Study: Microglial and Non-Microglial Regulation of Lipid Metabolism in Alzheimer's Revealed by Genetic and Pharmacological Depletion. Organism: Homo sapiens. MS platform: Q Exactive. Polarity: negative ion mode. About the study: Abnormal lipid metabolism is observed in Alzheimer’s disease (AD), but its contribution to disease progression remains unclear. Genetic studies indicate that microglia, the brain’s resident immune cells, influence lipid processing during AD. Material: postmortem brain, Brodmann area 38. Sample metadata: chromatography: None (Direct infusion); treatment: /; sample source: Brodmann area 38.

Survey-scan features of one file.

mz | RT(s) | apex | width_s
739.236 | 2 | 1.6e5 | 3
792.381 | 2 | 1.6e5 | 4
576.948 | 2 | 1.2e5 | 4
757.246 | 2 | 8.9e4 | 3
894.533 | 2 | 8.1e4 | 4
786.844 | 2 | 7.6e4 | 3
834.302 | 2 | 7.3e4 | 3
934.534 | 2 | 7.1e4 | 8
584.946 | 2 | 5.5e4 | 3
678.398 | 3 | 1.5e5 | 12
867.511 | 3 | 9.2e4 | 3
872.529 | 3 | 7.7e4 | 3
709.457 | 3 | 7.0e4 | 7
845.558 | 3 | 5.1e4 | 3
834.262 | 3 | 1.5e5 | 6
792.546 | 3 | 1.3e5 | 5
760.542 | 3 | 9.9e4 | 4
862.601 | 3 | 9.3e4 | 3
856.502 | 3 | 8.8e4 | 9
607.883 | 3 | 8.7e4 | 12
788.574 | 3 | 8.2e4 | 3
764.003 | 3 | 7.5e4 | 4
772.981 | 3 | 6.1e4 | 6
958.783 | 3 | 5.2e4 | 4
752.543 | 3 | 5.1e4 | 4
847.636 | 3 | 5.1e4 | 2
627.526 | 4 | 5.0e4 | 4
593.231 | 5 | 5.3e4 | 4
827.556 | 5 | 9.4e4 | 6
844.599 | 5 | 6.3e4 | 4
702.492 | 5 | 4.8e4 | 3
921.841 | 5 | 4.7e4 | 2
792.547 | 7 | 1.5e5 | 6
764.516 | 7 | 1.4e5 | 8
907.526 | 7 | 1.3e5 | 3
867.510 | 7 | 9.2e4 | 4
788.499 | 7 | 9.2e4 | 5
760.541 | 7 | 7.9e4 | 5
922.648 | 7 | 6.5e4 | 7
804.560 | 7 | 6.1e4 | 8
730.496 | 7 | 5.7e4 | 9
651.401 | 7 | 5.1e4 | 3
589.491 | 7 | 4.5e4 | 6
551.184 | 7 | 6.8e4 | 13
773.487 | 8 | 7.5e4 | 6
862.600 | 8 | 6.3e4 | 4
576.281 | 8 | 5.8e4 | 5
799.530 | 8 | 5.3e4 | 13
737.437 | 9 | 6.8e4 | 7
925.917 | 9 | 6.4e4 | 3
605.281 | 9 | 6.0e4 | 5
573.479 | 9 | 5.6e4 | 6
604.860 | 9 | 5.2e4 | 7
863.649 | 9 | 4.9e4 | 6
658.439 | 9 | 4.7e4 | 4
820.556 | 9 | 4.7e4 | 3
811.562 | 10 | 1.4e5 | 12
617.867 | 10 | 8.0e4 | 11
773.988 | 10 | 6.1e4 | 7
752.553 | 10 | 5.3e4 | 5
886.499 | 11 | 7.1e4 | 4
892.922 | 11 | 6.9e4 | 4
593.231 | 11 | 6.3e4 | 3
864.603 | 11 | 4.6e4 | 4
678.238 | 11 | 4.1e4 | 3
710.615 | 11 | 4.1e4 | 2
897.539 | 13 | 4.0e4 | 5
792.546 | 14 | 1.5e5 | 4
630.554 | 14 | 8.1e4 | 5
578.439 | 14 | 6.2e4 | 8
724.443 | 14 | 4.7e4 | 3
573.489 | 14 | 4.4e4 | 5
872.530 | 14 | 1.2e5 | 5
797.509 | 14 | 1.2e5 | 3
867.509 | 14 | 1.2e5 | 4
840.524 | 14 | 8.4e4 | 2
934.534 | 14 | 7.3e4 | 9
753.010 | 14 | 6.9e4 | 10
771.528 | 14 | 6.2e4 | 7
833.873 | 14 | 5.8e4 | 3
921.842 | 14 | 5.6e4 | 5
795.566 | 15 | 1.6e5 | 3
678.458 | 15 | 1.5e5 | 7
595.883 | 15 | 1.4e5 | 3
846.541 | 15 | 1.4e5 | 25
855.494 | 15 | 1.4e5 | 3
827.557 | 15 | 1.4e5 | 5
885.586 | 15 | 1.3e5 | 7
844.554 | 15 | 1.3e5 | 13
871.562 | 15 | 1.2e5 | 11
580.358 | 15 | 1.1e5 | 10
709.455 | 15 | 1.1e5 | 4
659.941 | 15 | 1.1e5 | 3
974.529 | 15 | 1.1e5 | 4
788.575 | 15 | 1.1e5 | 4
870.468 | 15 | 1.0e5 | 7
844.598 | 15 | 9.6e4 | 3
772.478 | 15 | 9.1e4 | 2
785.509 | 15 | 8.6e4 | 12
721.958 | 15 | 8.2e4 | 12
